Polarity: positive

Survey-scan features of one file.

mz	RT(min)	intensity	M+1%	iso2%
1221.753	17.67	4.2e1	-	-
1006.755	17.67	4.1e1	-	-
1246.771	17.67	4.0e1	-	-
635.624	17.67	4.0e1	-	-
1314.745	17.67	4.0e1	-	-
1142.728	17.67	3.7e1	-	-
615.568	17.67	2.1e1	-	-
1489.707	17.67	1.9e1	-	-
1136.739	17.67	1.6e1	-	-
964.760	17.67	1.4e1	-	-
618.600	17.68	4.9e1	-	-
598.817	17.68	1.8e1	-	-
533.473	17.68	1.3e1	-	-
588.543	17.69	3.8e1	-	-
607.599	17.69	3.3e1	-	-
1149.791	17.69	2.9e1	-	-
558.504	17.69	2.2e1	-	-
631.593	17.69	2.2e1	-	-
102.090	17.69	1.3e1	-	-
1062.296	17.69	1.2e1	-	-
1178.773	17.70	5.0e1	-	-
617.579	17.70	3.1e1	-	-
510.495	17.70	2.6e1	-	-
1346.717	17.70	2.5e1	-	-
559.494	17.70	2.0e1	-	-
535.488	17.70	1.9e1	-	-
1143.731	17.70	1.9e1	-	-
1174.680	17.70	1.6e1	-	-
1550.688	17.70	1.6e1	-	-
666.817	17.71	4.5e1	-	-
1217.790	17.71	3.6e1	-	-
581.579	17.71	3.2e1	-	-
909.787	17.71	2.9e1	-	-
612.644	17.71	2.9e1	-	-
572.509	17.71	2.0e1	-	-
871.773	17.71	1.8e1	-	-
1220.735	17.71	1.6e1	-	-
667.694	17.71	1.5e1	-	-
945.834	17.72	5.1e1	-	-
672.640	17.72	3.4e1	-	-
1113.756	17.72	2.5e1	-	-
568.580	17.72	4.8e1	-	-
550.529	17.72	4.8e1	-	-
674.657	17.72	4.6e1	-	-
1314.766	17.72	3.6e1	-	-
512.513	17.72	3.5e1	-	-
565.553	17.72	3.3e1	-	-
718.721	17.72	3.1e1	-	-
1142.736	17.72	2.7e1	-	-
589.540	17.72	2.7e1	-	-
1285.755	17.72	2.5e1	-	-
446.887	17.72	2.0e1	-	-
1038.690	17.72	1.7e1	-	-
1378.704	17.72	1.5e1	-	-
658.622	17.73	4.5e1	-	-
562.537	17.73	4.1e1	-	-
554.565	17.73	4.1e1	-	-
704.708	17.73	3.1e1	-	-
1317.734	17.73	2.9e1	-	-
508.928	17.73	2.6e1	-	-
700.681	17.73	2.6e1	-	-
512.522	17.73	2.3e1	-	-
496.486	17.73	1.9e1	-	-
822.956	17.73	1.8e1	-	-
693.713	17.73	1.7e1	-	-
690.678	17.74	4.3e1	-	-
579.546	17.74	3.7e1	-	-
548.515	17.74	3.6e1	-	-
773.811	17.74	2.8e1	-	-
823.517	17.74	2.7e1	-	-
197.976	17.74	1.7e1	-	-
1008.779	17.74	1.6e1	-	-
623.628	17.75	4.2e1	-	-
536.513	17.75	3.8e1	-	-
534.495	17.75	3.5e1	-	-
1074.750	17.75	3.3e1	-	-
642.592	17.75	3.2e1	56	-
605.575	17.75	3.2e1	-	-
653.674	17.75	2.5e1	-	-
689.669	17.75	2.4e1	-	-
705.833	17.75	2.2e1	-	-
576.548	17.76	5.1e1	-	-
649.644	17.76	4.7e1	-	-
538.537	17.76	4.2e1	-	-
593.593	17.76	3.9e1	-	-
670.624	17.76	2.5e1	-	-
494.473	17.76	1.7e1	-	-
746.738	17.76	1.7e1	-	-
592.835	17.76	1.6e1	-	-
217.105	17.76	1.6e1	-	-
574.536	17.77	3.7e1	-	-
644.615	17.77	3.7e1	-	-
628.578	17.77	3.2e1	-	-
665.668	17.77	2.9e1	-	-
520.483	17.77	2.3e1	-	-
559.497	17.77	2.2e1	-	-
197.980	17.77	1.9e1	-	-
528.547	17.77	1.8e1	-	-
681.705	17.77	1.8e1	-	-
519.467	17.77	1.8e1	-	-
870.777	17.78	4.9e1	-	-
563.528	17.78	3.5e1	-	-
686.654	17.78	3.5e1	-	-
679.691	17.78	3.4e1	-	-
546.502	17.78	3.0e1	-	-
684.657	17.78	2.3e1	-	-
694.724	17.78	2.1e1	-	-
545.463	17.78	1.8e1	-	-
598.832	17.78	1.8e1	-	-
690.689	17.78	4.2e1	-	-
540.551	17.78	3.9e1	-	-
526.531	17.78	3.5e1	-	-
506.467	17.78	2.2e1	-	-
413.268	17.80	4.0e1	-	-
190.982	17.82	4.1e1	-	-
611.643	17.82	2.7e1	-	-
247.882	17.83	3.0e1	-	-
244.885	17.83	4.9e1	-	-
246.869	17.83	4.4e1	-	-
127.970	17.83	2.3e1	-	-
479.705	17.84	3.0e1	-	-
142.963	17.84	2.5e1	-	-
155.975	17.85	2.1e1	-	-
195.998	17.86	2.5e1	-	-
178.990	17.86	2.5e1	-	-
147.971	17.86	2.4e1	-	-
139.467	17.86	2.2e1	-	-
362.785	17.86	1.8e1	-	-
458.734	17.87	3.8e1	-	-
214.893	17.87	3.0e1	-	-
217.867	17.88	3.1e1	-	-
156.967	17.88	3.1e1	-	-
374.782	17.88	2.4e1	-	-
530.669	17.88	1.8e1	-	-
446.719	17.89	2.6e1	-	-
293.856	17.89	1.8e1	-	-
131.933	17.89	4.8e1	-	-
491.716	17.89	3.2e1	-	-
174.958	17.89	3.1e1	-	-
283.914	17.89	2.8e1	-	-
477.715	17.90	1.3e1	-	-
391.786	17.91	1.9e1	-	-
506.727	17.91	1.2e1	-	-
420.786	17.92	3.4e1	-	-
291.860	17.92	1.8e1	-	-
256.896	17.93	3.0e1	-	-
276.895	17.93	1.8e1	-	-
153.009	17.93	1.6e1	-	-
287.890	17.94	3.8e1	-	-
453.787	17.94	3.8e1	-	-
126.965	17.94	3.5e1	-	-
184.983	17.94	3.2e1	-	-
262.861	17.94	3.1e1	-	-
363.789	17.94	2.6e1	-	-
156.969	17.94	4.0e1	-	-
117.939	17.94	3.2e1	-	-
263.863	17.94	2.5e1	-	-
180.989	17.94	1.2e1	-	-
246.862	17.95	3.3e1	-	-
408.790	17.95	2.8e1	-	-
127.969	17.95	1.7e1	-	-
148.473	17.95	1.3e1	-	-
467.785	17.95	1.2e1	-	-
410.771	17.96	2.2e1	-	-
572.690	17.96	2.0e1	-	-
146.979	17.96	1.6e1	-	-
206.431	17.97	1.3e1	-	-
300.896	17.98	2.0e1	-	-
336.861	17.98	1.9e1	-	-
151.948	17.98	1.1e1	-	-
136.462	17.99	1.7e1	-	-
351.875	17.99	1.4e1	-	-
144.985	17.99	2.7e1	-	-
155.998	17.99	1.6e1	-	-
414.746	18.00	5.0e1	-	-
236.947	18.00	3.1e1	-	-
110.519	18.00	3.1e1	-	-
173.950	18.00	1.8e1	-	-
127.456	18.00	1.5e1	-	-
311.852	18.00	1.3e1	-	-
232.950	18.00	1.2e1	-	-
654.651	18.00	1.1e1	-	-
185.961	18.01	5.0e1	-	-
133.971	18.01	2.1e1	-	-
259.891	18.01	2.1e1	-	-
109.022	18.01	1.2e1	-	-
210.925	18.02	5.0e1	-	-
185.919	18.02	2.2e1	-	-
299.906	18.02	2.1e1	-	-
134.478	18.02	1.7e1	-	-
490.732	18.02	1.2e1	-	-
112.958	18.03	4.9e1	-	-
139.963	18.03	4.0e1	-	-
125.470	18.03	2.4e1	-	-
124.958	18.03	1.1e1	-	-
156.972	18.04	3.2e1	-	-
187.962	18.04	1.5e1	-	-
576.657	18.04	1.4e1	-	-
200.999	18.05	1.5e1	-	-
294.850	18.05	1.0e1	-	-
310.850	18.06	5.1e1	-	-
145.937	18.06	2.8e1	-	-
225.895	18.06	1.3e1	-	-
579.668	18.06	1.3e1	-	-
652.641	18.06	1.1e1	-	-
410.773	18.07	2.4e1	-	-
426.857	18.07	1.3e1	-	-
492.721	18.07	1.2e1	-	-
165.448	18.08	4.5e1	-	-
275.892	18.08	3.5e1	-	-
143.962	18.08	3.2e1	-	-
223.914	18.08	2.3e1	-	-
158.003	18.08	1.5e1	-	-
459.748	18.08	1.4e1	-	-
605.656	18.08	1.2e1	-	-
259.885	18.09	4.1e1	-	-
386.825	18.09	2.9e1	-	-
416.755	18.09	1.7e1	-	-
369.753	18.09	1.2e1	-	-
113.917	18.09	9.2e0	-	-
230.896	18.09	9.1e0	-	-
112.019	18.10	1.9e1	-	-
140.954	18.10	1.9e1	-	-
194.929	18.10	1.2e1	-	-
420.780	18.10	1.1e1	-	-
191.933	18.10	1.0e1	-	-
165.451	18.11	4.3e1	-	-
412.751	18.11	1.6e1	-	-
406.794	18.11	1.2e1	-	-
235.867	18.11	9.6e0	-	-
262.855	18.12	1.1e1	-	-
338.842	18.13	4.6e1	-	-
241.889	18.14	3.2e1	-	-
339.833	18.14	1.3e1	-	-
100.509	18.14	1.2e1	-	-
186.424	18.14	1.0e1	-	-
455.778	18.15	1.8e1	-	-
414.751	18.16	3.8e1	-	-
133.973	18.16	1.5e1	-	-
185.924	18.16	1.3e1	-	-
144.985	18.16	1.5e1	-	-
153.951	18.16	1.1e1	-	-
293.851	18.18	4.9e1	-	-
414.745	18.19	4.2e1	-	-
143.959	18.19	3.9e1	-	-
145.932	18.19	3.1e1	-	-
311.860	18.19	1.5e1	-	-
515.682	18.19	1.0e1	-	-
408.785	18.20	4.0e1	-	-
143.964	18.20	3.5e1	-	-
244.871	18.20	2.1e1	-	-
262.869	18.20	1.9e1	-	-
336.856	18.21	1.5e1	-	-
235.877	18.21	1.0e1	-	-
169.977	18.22	1.8e1	-	-
386.833	18.22	1.6e1	-	-
217.859	18.22	1.4e1	-	-
195.920	18.23	1.8e1	-	-
100.507	18.23	1.6e1	-	-
339.842	18.23	1.0e1	-	-
363.789	18.25	2.9e1	-	-
262.862	18.26	1.0e1	-	-
276.894	18.27	2.2e1	-	-
126.967	18.27	2.0e1	-	-
129.958	18.27	1.2e1	-	-
275.892	18.27	2.3e1	-	-
244.867	18.27	2.3e1	-	-
410.773	18.27	1.9e1	-	-
156.970	18.28	2.5e1	-	-
112.018	18.28	1.1e1	-	-
414.744	18.29	3.3e1	-	-
149.950	18.30	9.1e0	-	-
263.869	18.31	3.6e1	-	-
310.847	18.31	2.6e1	-	-
303.887	18.31	1.9e1	-	-
264.866	18.32	9.1e0	-	-
453.790	18.32	1.1e1	-	-
143.959	18.34	4.1e1	-	-
262.866	18.34	1.7e1	-	-
276.897	18.34	1.7e1	-	-
217.863	18.35	1.6e1	-	-
118.946	18.36	4.2e1	-	-
115.966	18.36	3.4e1	-	-
100.937	18.36	1.6e1	-	-
338.848	18.37	3.3e1	-	-
234.945	18.38	1.9e1	-	-
163.948	18.38	1.3e1	-	-
143.962	18.38	5.1e1	-	-
241.887	18.38	2.3e1	-	-
304.884	18.38	1.2e1	-	-
304.891	18.39	1.2e1	-	-
107.954	18.39	1.0e1	-	-
154.976	18.40	2.9e1	-	-
114.971	18.41	4.9e1	-	-
145.931	18.41	4.4e1	-	-
100.933	18.41	1.4e1	-	-
210.928	18.41	1.1e1	-	-
293.845	18.43	2.0e1	-	-
182.983	18.43	3.9e1	-	-
338.842	18.43	2.6e1	-	-
276.895	18.43	1.3e1	-	-
414.745	18.45	3.2e1	-	-
246.863	18.46	4.9e1	-	-
111.968	18.46	1.8e1	-	-
303.889	18.47	1.3e1	-	-
156.967	18.47	1.3e1	-	-
114.966	18.48	3.0e1	-	-
293.855	18.48	1.4e1	-	-
236.947	18.49	9.8e0	-	-
235.877	18.50	1.5e1	-	-
111.027	18.50	1.0e1	-	-
193.922	18.51	3.5e1	-	-
338.848	18.52	2.3e1	-	-
163.940	18.53	1.4e1	-	-
310.847	18.54	1.3e1	-	-
258.890	18.57	5.0e1	-	-
146.939	18.60	2.9e1	-	-
139.965	18.61	3.5e1	-	-
293.851	18.62	1.0e1	-	-
112.955	18.63	1.4e1	-	-
146.944	18.65	3.0e1	-	-
246.869	18.65	2.7e1	-	-
100.934	18.65	2.4e1	-	-
186.962	18.66	3.4e1	-	-
263.874	18.66	2.4e1	-	-
414.747	18.66	2.0e1	-	-
111.970	18.66	1.5e1	-	-
263.864	18.67	1.8e1	-	-
140.961	18.67	1.0e1	-	-
139.968	18.68	3.0e1	-	-
116.953	18.71	1.4e1	-	-
186.957	18.74	3.1e1	-	-
146.942	18.76	3.4e1	18	-
163.944	18.76	2.3e1	-	-
193.928	18.77	2.2e1	-	-
154.973	18.77	1.4e1	-	-
246.863	18.78	2.1e1	-	-
262.865	18.78	1.4e1	-	-
142.961	18.79	3.2e1	-	-
139.966	18.79	3.1e1	-	-
112.957	18.80	1.2e1	-	-
145.932	18.82	4.7e1	-	-
414.757	18.82	1.5e1	-	-
263.867	18.83	2.1e1	-	-
275.891	18.87	1.2e1	-	-
408.782	18.88	1.3e1	-	-
163.942	18.89	1.7e1	-	-
186.960	18.90	2.7e1	-	-
145.931	18.91	4.9e1	-	-
100.936	18.91	2.1e1	-	-
241.887	18.91	1.7e1	-	-
246.867	18.93	1.9e1	-	-
143.963	18.94	3.7e1	-	-
262.862	18.94	1.1e1	-	-
195.915	18.94	1.1e1	-	-
258.888	18.95	2.8e1	-	-
235.880	18.96	1.1e1	-	-
241.890	18.97	1.9e1	-	-
193.928	18.98	1.8e1	-	-
116.949	18.98	1.2e1	-	-
143.958	19.01	2.8e1	-	-
263.864	19.01	2.2e1	-	-
414.757	19.04	1.4e1	-	-
101.967	19.04	1.2e1	-	-
114.962	19.05	1.7e1	-	-
146.940	19.06	2.7e1	-	-
235.875	19.08	1.3e1	-	-
107.952	19.09	3.0e1	-	-
408.790	19.09	1.1e1	-	-
186.958	19.13	3.5e1	-	-
163.943	19.14	2.2e1	-	-
146.940	19.15	3.8e1	-	-
258.889	19.17	2.3e1	-	-
100.935	19.18	1.9e1	-	-
143.962	19.20	3.3e1	-	-
142.960	19.23	1.8e1	-	-
195.912	19.24	1.3e1	-	-
408.784	19.24	1.1e1	-	-
163.946	19.25	2.0e1	-	-
159.963	19.25	1.2e1	-	-
193.921	19.27	1.4e1	21	-
154.969	19.28	1.0e1	-	-
116.952	19.28	1.0e1	-	-
146.938	19.29	2.1e1	-	-
263.865	19.31	1.1e1	-	-
182.975	19.32	1.4e1	-	-
139.023	19.32	9.6e0	-	-
112.958	19.33	1.0e1	-	-
246.865	19.36	1.1e1	-	-
159.968	19.37	1.5e1	-	-
151.952	19.39	1.0e1	-	-
195.915	19.40	1.1e1	-	-
111.031	19.41	9.7e0	-	-
146.941	19.42	2.2e1	-	-
193.926	19.42	1.3e1	-	-
262.866	19.43	1.1e1	-	-
